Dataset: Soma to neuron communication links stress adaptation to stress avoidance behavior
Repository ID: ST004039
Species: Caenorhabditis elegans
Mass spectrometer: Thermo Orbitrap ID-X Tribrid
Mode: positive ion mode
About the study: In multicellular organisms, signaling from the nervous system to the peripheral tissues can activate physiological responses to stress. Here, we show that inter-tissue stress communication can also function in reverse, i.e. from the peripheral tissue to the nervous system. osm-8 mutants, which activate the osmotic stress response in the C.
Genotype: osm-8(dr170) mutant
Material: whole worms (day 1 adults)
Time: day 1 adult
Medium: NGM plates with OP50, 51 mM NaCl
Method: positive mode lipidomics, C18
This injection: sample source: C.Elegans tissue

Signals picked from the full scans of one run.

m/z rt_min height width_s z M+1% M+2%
753.7436 18.27 8.7e5 6 1 55 -
859.7256 18.27 8.1e5 8 1 48 19
714.6239 18.27 6.1e5 14 1 51 12
448.2904 18.27 5.9e5 186 1 22 -
432.2954 18.27 5.4e5 17 - - -
406.2797 18.27 3.3e5 12 - - -
464.2852 18.27 3.3e5 139 - - -
352.2329 18.27 3.2e5 177 - - -
709.7180 18.27 2.9e5 6 - - -
490.3373 18.27 2.5e5 24 - - -
488.3216 18.27 2.4e5 21 - - -
386.2537 18.27 2.0e5 187 - - -
522.3271 18.27 1.9e5 171 - - -
332.2431 18.27 1.7e5 108 - - -
504.3165 18.27 1.7e5 221 - - -
474.3059 18.27 1.6e5 117 - - -
368.2278 18.27 1.5e5 158 - - -
400.2692 18.27 1.5e5 65 - - -
482.2958 18.27 1.5e5 110 - - -
536.3428 18.27 1.4e5 17 - - -
450.3419 18.27 1.4e5 9 - - -
486.3424 18.27 1.2e5 14 - - -
534.3635 18.27 1.2e5 18 - - -
560.3791 18.27 1.2e5 18 - - -
414.2846 18.27 1.2e5 235 - - -
564.3742 18.27 1.2e5 15 - - -
442.2645 18.27 1.1e5 14 - - -
532.3479 18.27 1.1e5 26 - - -
400.3420 18.27 1.1e5 21 - - -
370.2588 18.27 1.0e5 275 - - -
725.6651 18.29 7.0e5 6 1 46 -
710.6765 18.29 5.2e5 8 1 33 -
742.6916 18.29 3.3e5 6 1 68 -
604.6022 18.29 3.2e5 6 - - -
812.7700 18.29 2.5e5 6 1 52 -
679.5866 18.29 1.8e5 8 - - -
378.2485 18.29 1.8e5 181 - - -
644.5946 18.29 1.7e5 6 - - -
454.2645 18.29 1.5e5 215 - - -
488.3945 18.29 1.3e5 236 - - -
